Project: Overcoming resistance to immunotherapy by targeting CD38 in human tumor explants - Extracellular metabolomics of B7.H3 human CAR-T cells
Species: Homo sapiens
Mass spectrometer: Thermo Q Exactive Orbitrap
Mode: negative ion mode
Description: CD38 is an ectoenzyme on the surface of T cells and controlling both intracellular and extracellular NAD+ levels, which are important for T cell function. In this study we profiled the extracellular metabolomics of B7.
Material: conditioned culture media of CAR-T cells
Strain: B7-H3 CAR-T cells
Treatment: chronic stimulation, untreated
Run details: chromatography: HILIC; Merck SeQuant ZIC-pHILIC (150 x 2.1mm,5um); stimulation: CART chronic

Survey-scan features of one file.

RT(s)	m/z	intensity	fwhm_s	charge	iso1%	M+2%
435	304.067	1.3e6	12	1	14	-
435	99.008	1.1e6	16	-	-	-
435	229.035	8.5e5	10	1	14	-
435	127.004	8.0e5	20	-	-	-
435	186.077	6.8e5	13	-	-	-
435	280.068	3.4e5	8	-	-	-
437	319.067	1.1e6	14	1	11	-
437	214.021	9.5e5	9	-	-	-
437	152.023	7.8e5	10	-	-	-
437	108.020	4.6e5	10	-	-	-
437	325.041	3.9e5	9	-	-	-
437	208.059	3.8e5	12	-	-	-
437	323.030	2.8e5	5	-	-	-
437	114.019	2.5e5	14	-	-	-
438	278.938	7.8e5	8	-	-	-
438	241.035	2.7e5	23	-	-	-
439	263.040	8.1e5	15	-	-	-
439	113.996	6.0e5	10	-	-	-
439	187.097	4.6e5	14	-	-	-
439	215.837	3.9e5	9	-	-	-
439	266.029	3.4e5	8	-	-	-
439	173.056	2.9e5	13	-	-	-
439	438.093	2.2e5	16	-	-	-
439	318.931	2.1e5	9	-	-	-
440	115.003	2.2e6	9	1	6	-
440	152.995	8.3e5	9	-	-	-
440	343.053	3.6e5	8	-	-	-
440	86.025	3.1e5	18	-	-	-
440	316.739	2.1e5	6	-	-	-
441	114.051	6.0e5	6	-	-	-
441	391.088	4.7e5	17	1	17	-
441	145.050	3.0e5	13	-	-	-
441	127.040	2.1e5	13	-	-	-
442	391.032	6.7e5	9	1	16	-
442	203.056	3.7e5	17	-	-	-
442	239.140	2.8e5	53	-	-	-
444	293.996	1.5e6	10	-	-	-
444	251.003	4.5e5	10	-	-	-
444	156.078	4.5e5	15	-	-	-
444	115.053	4.4e5	13	-	-	-
444	361.077	3.3e5	25	-	-	-
444	390.981	3.2e5	21	-	-	-
444	123.902	3.2e5	53	-	-	-
445	371.974	8.2e5	14	-	-	-
445	229.054	3.1e5	15	-	-	-
445	450.947	2.0e5	18	-	-	-
446	114.052	7.1e5	13	-	-	-
446	114.052	5.5e5	13	-	-	-
446	114.061	3.4e5	15	-	-	-
446	283.264	2.3e5	78	-	-	-
446	89.021	2.1e5	76	-	-	-
449	91.040	1.6e6	77	-	-	-
449	351.074	8.0e5	15	-	-	-
449	461.074	4.6e5	20	-	-	-
449	182.046	2.2e5	14	-	-	-
450	187.108	5.7e5	12	-	-	-
450	258.920	4.5e5	37	-	-	-
450	201.004	3.4e5	12	-	-	-
452	242.040	3.8e5	20	-	-	-
452	185.056	3.3e5	15	-	-	-
452	373.077	2.9e5	15	-	-	-
453	265.056	1.9e6	15	1	12	-
453	287.040	5.6e5	18	-	-	-
453	182.964	3.2e5	81	-	-	-
453	350.078	2.3e5	13	-	-	-
453	465.105	2.3e5	10	-	-	-
454	215.019	2.1e6	13	1	10	-
454	180.057	6.7e5	12	-	-	-
454	333.012	5.8e5	10	-	-	-
454	159.030	4.6e5	15	-	-	-
454	311.115	4.2e5	9	-	-	-
454	120.066	2.6e5	16	-	-	-
454	332.015	2.3e5	8	-	-	-
454	405.132	2.0e5	6	-	-	-
455	420.119	8.1e5	10	-	-	-
455	442.016	7.0e5	14	-	-	-
455	255.034	5.9e5	12	-	-	-
455	332.135	4.0e5	10	-	-	-
455	249.061	3.1e5	21	-	-	-
455	369.030	2.9e5	10	-	-	-
455	340.052	2.9e5	17	-	-	-
455	279.098	2.4e5	14	-	-	-
455	629.036	2.4e5	21	-	-	-
456	354.031	2.0e6	13	1	14	7
456	259.045	1.7e6	21	-	-	-
456	277.056	1.6e6	18	1	12	-
456	163.040	1.5e6	10	-	-	-
456	399.096	1.0e6	12	1	19	-
456	531.115	9.6e5	14	1	24	-
456	364.039	9.2e5	13	-	-	-
456	595.097	8.4e5	15	1	29	-
456	141.019	7.5e5	17	-	-	-
456	453.088	6.8e5	17	1	21	-
456	189.090	6.7e5	10	-	-	-
456	119.050	6.6e5	13	-	-	-
456	586.178	6.3e5	9	1	28	-
456	405.104	6.3e5	14	-	-	-
456	218.022	6.1e5	15	-	-	-
456	361.140	5.8e5	9	1	20	-
456	169.014	5.4e5	18	-	-	-
456	198.954	5.4e5	45	-	-	-
456	352.088	4.3e5	31	-	-	-
456	469.083	4.2e5	17	1	27	-
456	291.072	3.7e5	16	-	-	-
456	219.175	3.4e5	86	-	-	-
456	290.007	3.4e5	12	-	-	-
456	440.119	3.2e5	9	-	-	-
456	339.110	2.9e5	10	-	-	-
456	379.122	2.8e5	22	-	-	-
456	212.075	2.7e5	14	-	-	-
456	530.119	2.6e5	12	-	-	-
456	464.117	2.5e5	13	-	-	-
456	534.145	2.3e5	14	-	-	-
456	447.858	2.0e5	18	-	-	-
457	168.077	1.9e6	13	1	9	-
457	300.039	1.1e6	42	-	-	-
457	252.087	1.0e6	15	1	28	-
457	393.149	8.8e5	10	-	-	-
457	495.137	8.6e5	20	1	27	-
457	287.051	7.5e5	16	2	36	-
457	181.063	5.2e5	12	-	-	-
457	391.154	4.7e5	13	-	-	-
457	227.103	3.4e5	46	-	-	-
457	520.989	3.1e5	13	-	-	-
457	617.080	2.9e5	13	-	-	-
457	219.050	2.5e5	22	-	-	-
457	120.012	2.4e5	16	-	-	-
457	152.035	2.4e5	13	-	-	-
457	369.047	2.3e5	7	-	-	-
457	380.027	2.2e5	10	-	-	-
457	162.056	2.0e5	68	-	-	-
458	264.076	1.0e6	8	-	-	-
458	180.059	8.3e5	7	-	-	-
458	260.053	6.8e5	16	-	-	-
458	476.104	3.8e5	10	1	33	-
458	178.051	2.8e5	15	-	-	-
458	143.107	2.6e5	81	-	-	-
460	170.046	6.0e5	18	-	-	-
460	154.947	5.6e5	66	-	-	-
460	294.179	3.6e5	80	-	-	-
460	303.984	3.4e5	14	-	-	-
460	189.076	3.4e5	21	-	-	-
460	221.047	2.8e5	10	-	-	-
460	276.931	2.1e5	36	-	-	-
461	286.970	2.3e6	12	-	-	-
461	172.957	1.7e6	72	-	-	-
461	304.980	1.3e6	13	1	10	-
461	233.047	1.3e6	9	1	7	-
461	303.035	1.1e6	37	1	16	41
461	374.077	8.6e5	10	-	-	-
461	285.973	6.2e5	12	-	-	-
461	207.996	5.7e5	12	-	-	-
461	364.947	4.5e5	12	-	-	-
461	203.036	4.0e5	15	-	-	-
461	328.047	3.3e5	9	-	-	-
461	249.043	2.9e5	14	-	-	-
461	287.969	2.7e5	14	-	-	-
461	232.924	2.6e5	28	-	-	-
461	212.023	2.0e5	13	-	-	-
462	142.014	1.0e6	32	-	-	-
462	218.035	9.1e5	9	-	-	-
462	391.068	2.8e5	9	-	-	-
462	345.082	2.7e5	14	-	-	-
462	388.001	2.7e5	12	-	-	-
462	429.078	2.1e5	8	-	-	-
463	194.905	6.5e5	27	-	-	-
463	232.052	3.1e5	21	-	-	-
463	278.068	2.6e5	10	-	-	-
463	224.002	2.2e5	15	-	-	-
463	336.898	2.1e5	27	-	-	-
463	272.882	2.1e5	22	-	-	-
464	406.062	4.6e5	14	1	24	-
464	393.091	3.0e5	7	-	-	-
464	88.040	3.0e5	23	-	-	-
464	304.048	2.7e5	13	-	-	-
465	245.114	2.3e5	27	-	-	-
469	135.945	9.3e5	53	-	-	-
469	196.061	4.1e5	16	-	-	-
469	364.000	2.9e5	12	-	-	-
469	394.098	2.8e5	12	-	-	-
469	330.045	2.6e5	14	-	-	-
470	170.996	1.3e6	13	-	-	-
470	117.036	7.8e5	45	-	-	-
470	371.045	3.4e5	13	-	-	-
470	438.984	3.1e5	9	-	-	-
470	222.098	2.8e5	14	-	-	-
470	425.057	2.5e5	9	-	-	-
471	233.030	1.6e6	17	1	12	-
471	360.130	4.3e5	15	-	-	-
471	322.077	4.2e5	13	-	-	-
471	397.042	3.1e5	12	-	-	-
471	402.085	2.3e5	10	-	-	-
472	200.986	3.8e5	10	-	-	-
472	438.093	2.9e5	21	-	-	-
472	283.068	2.6e5	27	-	-	-
472	116.040	2.3e5	48	-	-	-
472	216.087	2.0e5	9	-	-	-
472	382.062	2.0e5	17	-	-	-
474	187.024	1.8e6	17	1	9	-
474	448.114	7.8e5	18	-	-	-
474	227.078	6.4e5	13	-	-	-
474	477.203	2.1e5	17	-	-	-
475	439.089	1.2e6	22	-	-	-
475	421.079	9.2e5	12	-	-	-
475	317.051	8.2e5	18	-	-	-
475	549.055	7.6e5	14	-	-	-
475	103.999	7.0e5	68	-	-	-
475	235.045	6.7e5	29	-	-	-
475	573.075	5.6e5	15	1	25	-
475	465.105	3.5e5	18	-	-	-
475	572.078	3.4e5	17	-	-	-
475	387.056	3.1e5	31	-	-	-
475	122.975	2.2e5	39	-	-	-
475	423.094	2.1e5	21	-	-	-
476	468.104	1.8e6	15	-	-	-
476	76.970	1.4e6	84	-	-	-
476	135.045	1.1e6	44	-	-	-
476	127.999	8.2e5	24	-	-	-
476	360.011	7.0e5	27	-	-	-
476	571.075	5.5e5	18	-	-	-
476	548.059	4.2e5	21	-	-	-
476	163.112	4.1e5	77	-	-	-
476	371.083	3.6e5	20	-	-	-
476	422.111	2.1e5	13	-	-	-
477	242.051	1.3e6	12	-	-	-
477	445.082	1.2e6	16	1	16	-
477	337.094	1.1e6	14	-	-	-
477	349.058	8.4e5	27	-	-	-
477	111.008	6.5e5	12	-	-	-
477	206.030	4.2e5	37	-	-	-
477	285.026	4.0e5	20	-	-	-
477	397.115	3.8e5	12	-	-	-
477	132.030	3.5e5	14	-	-	-
477	476.869	3.4e5	18	-	-	-
477	425.110	2.5e5	18	-	-	-
477	306.087	2.2e5	17	-	-	-
478	162.040	1.5e6	23	-	-	-
478	229.035	5.5e5	21	-	-	-
478	481.117	4.8e5	10	-	-	-
478	366.073	4.6e5	17	-	-	-
478	257.030	4.4e5	20	-	-	-
478	377.089	4.2e5	23	-	-	-
478	417.188	2.8e5	15	-	-	-
478	440.093	2.6e5	22	-	-	-
478	657.150	2.5e5	10	-	-	-
478	311.109	2.1e5	8	-	-	-
478	238.127	2.0e5	52	-	-	-
479	471.078	2.1e6	17	1	18	-
479	463.092	1.2e6	15	1	25	-
479	378.072	1.2e6	22	-	-	-
479	149.045	1.1e6	14	-	-	-
479	406.079	5.9e5	21	-	-	-
479	320.079	5.4e5	16	1	18	-
479	553.160	4.5e5	13	-	-	-
479	116.928	3.6e5	22	-	-	-
479	234.061	2.8e5	44	-	-	-
479	420.082	2.4e5	12	-	-	-
479	550.057	2.2e5	22	-	-	-
480	323.062	2.5e6	21	1	11	-
480	348.074	2.2e6	20	1	18	-
480	394.079	1.7e6	18	1	19	13
480	378.084	1.6e6	21	-	-	-
480	547.167	1.3e6	12	1	23	-
480	85.029	1.1e6	21	-	-	-
480	494.103	1.0e6	17	-	-	-
480	262.056	9.9e5	21	-	-	-
480	470.082	9.9e5	17	-	-	-
480	364.069	9.5e5	17	1	32	-
480	151.996	6.2e5	29	-	-	-
480	393.083	5.2e5	18	-	-	-
480	91.778	4.5e5	14	-	-	-
480	359.119	4.3e5	15	-	-	-
480	546.170	4.1e5	12	-	-	-
480	411.095	3.8e5	16	-	-	-
480	481.100	3.6e5	21	-	-	-
480	444.085	3.2e5	17	-	-	-
480	580.129	3.1e5	12	-	-	-
480	395.100	3.1e5	18	-	-	-
480	405.084	3.0e5	24	-	-	-
480	204.056	2.9e5	21	-	-	-
480	447.095	2.8e5	22	-	-	-
480	126.998	2.7e5	5	-	-	-
480	253.092	2.5e5	14	-	-	-
480	336.098	2.4e5	12	-	-	-
480	309.063	2.4e5	17	-	-	-
480	659.129	2.1e5	14	-	-	-
480	144.038	2.0e5	16	-	-	-
482	153.016	1.5e6	16	-	-	-
482	293.051	1.3e6	22	1	11	-
482	95.980	1.0e6	78	-	-	-
482	141.019	7.2e5	12	-	-	-
482	347.078	7.0e5	18	-	-	-
482	277.085	6.0e5	9	-	-	-
482	278.981	5.9e5	17	-	-	-
482	511.110	5.6e5	17	-	-	-
482	350.089	5.1e5	18	-	-	-
482	353.156	5.0e5	10	-	-	-
482	137.940	4.4e5	46	-	-	-
482	269.087	3.8e5	14	-	-	-
482	462.095	3.3e5	12	-	-	-
482	172.025	2.7e5	21	-	-	-
482	496.054	2.3e5	20	-	-	-
482	391.068	2.0e5	17	-	-	-
483	389.072	4.2e5	28	-	-	-
483	377.072	4.0e5	17	-	-	-
483	176.020	2.5e5	33	-	-	-
483	223.045	2.1e5	20	-	-	-
483	116.959	2.0e5	76	-	-	-
484	143.035	2.3e6	18	-	-	-
484	148.043	1.6e6	5	-	-	-
484	205.052	1.5e6	20	-	-	-
484	389.087	1.5e6	8	-	-	-
484	237.124	1.3e6	75	-	-	-
484	335.079	1.3e6	5	-	-	-
484	165.040	1.2e6	21	-	-	-
484	307.084	1.1e6	22	-	-	-
484	121.051	1.1e6	6	-	-	-
484	288.053	1.1e6	5	-	-	-
484	159.067	1.0e6	6	-	-	-
484	157.051	1.0e6	9	-	-	-
484	189.040	9.3e5	7	-	-	-
484	186.045	7.9e5	5	-	-	-
484	332.079	7.1e5	8	-	-	-
484	109.040	7.0e5	5	-	-	-
484	137.104	6.9e5	10	-	-	-
484	115.020	5.7e5	12	-	-	-
484	397.079	5.4e5	18	-	-	-
484	214.072	5.3e5	3	-	-	-
484	177.040	4.9e5	21	-	-	-
484	123.056	4.6e5	6	-	-	-
484	757.204	4.2e5	9	-	-	-
484	159.030	4.1e5	6	-	-	-
484	169.098	4.0e5	9	-	-	-
484	184.062	3.6e5	8	-	-	-
484	362.089	3.6e5	18	-	-	-
484	137.034	3.6e5	8	-	-	-
484	365.090	3.5e5	17	-	-	-
484	393.102	3.5e5	16	-	-	-
484	333.063	3.3e5	16	-	-	-
484	189.051	3.2e5	21	-	-	-
484	207.051	3.2e5	21	-	-	-
484	158.082	3.1e5	14	-	-	-
484	236.105	3.1e5	8	-	-	-
484	349.093	3.0e5	15	-	-	-
484	113.035	2.9e5	18	-	-	-
484	295.079	2.8e5	6	-	-	-
484	216.051	2.8e5	27	-	-	-
484	154.062	2.7e5	16	-	-	-
484	146.046	2.7e5	12	-	-	-
484	110.036	2.7e5	12	-	-	-
484	139.015	2.6e5	23	-	-	-
484	294.083	2.6e5	16	-	-	-
484	185.082	2.5e5	7	-	-	-
484	142.051	2.5e5	47	-	-	-
484	144.066	2.5e5	36	-	-	-
484	126.056	2.4e5	35	-	-	-
484	138.019	2.4e5	25	-	-	-
484	135.971	2.3e5	18	-	-	-
484	278.089	2.3e5	7	-	-	-
484	134.061	2.2e5	33	-	-	-
484	273.024	2.2e5	27	-	-	-
485	352.105	2.1e6	10	1	15	-
485	218.030	1.3e6	42	-	-	-
485	380.072	7.6e5	22	-	-	-
485	321.063	7.0e5	13	-	-	-
485	144.030	6.1e5	40	-	-	-
485	351.057	6.0e5	10	-	-	-
485	84.009	4.9e5	89	-	-	-
485	450.105	4.8e5	17	-	-	-
485	291.035	3.8e5	24	-	-	-
485	148.991	3.2e5	18	-	-	-
485	99.045	2.4e5	21	-	-	-
485	383.114	2.4e5	13	-	-	-
485	409.079	2.1e5	22	-	-	-
485	375.091	2.1e5	14	-	-	-
485	358.046	2.1e5	13	-	-	-
485	213.040	2.0e5	22	-	-	-
486	492.103	1.2e6	20	-	-	-
486	125.024	1.1e6	24	-	-	-
486	359.042	8.9e5	14	-	-	-
486	511.127	5.9e5	10	-	-	-
486	315.093	5.2e5	12	-	-	-
486	114.027	4.5e5	17	-	-	-
486	510.129	4.1e5	12	-	-	-
486	72.993	3.2e5	23	-	-	-
486	379.088	2.9e5	22	-	-	-
486	183.029	2.5e5	33	-	-	-
486	153.019	2.4e5	39	-	-	-
487	127.999	8.2e5	18	-	-	-
487	96.977	7.5e5	80	-	-	-
487	91.022	5.1e5	77	-	-	-
487	351.109	4.7e5	12	-	-	-
487	97.029	3.9e5	22	-	-	-
487	427.052	2.7e5	14	-	-	-
489	102.056	1.2e6	14	-	-	-
489	360.062	6.3e5	10	-	-	-
489	146.082	4.1e5	14	-	-	-
489	171.001	3.2e5	10	-	-	-
489	225.040	2.2e5	28	-	-	-
490	201.040	1.5e6	32	-	-	-
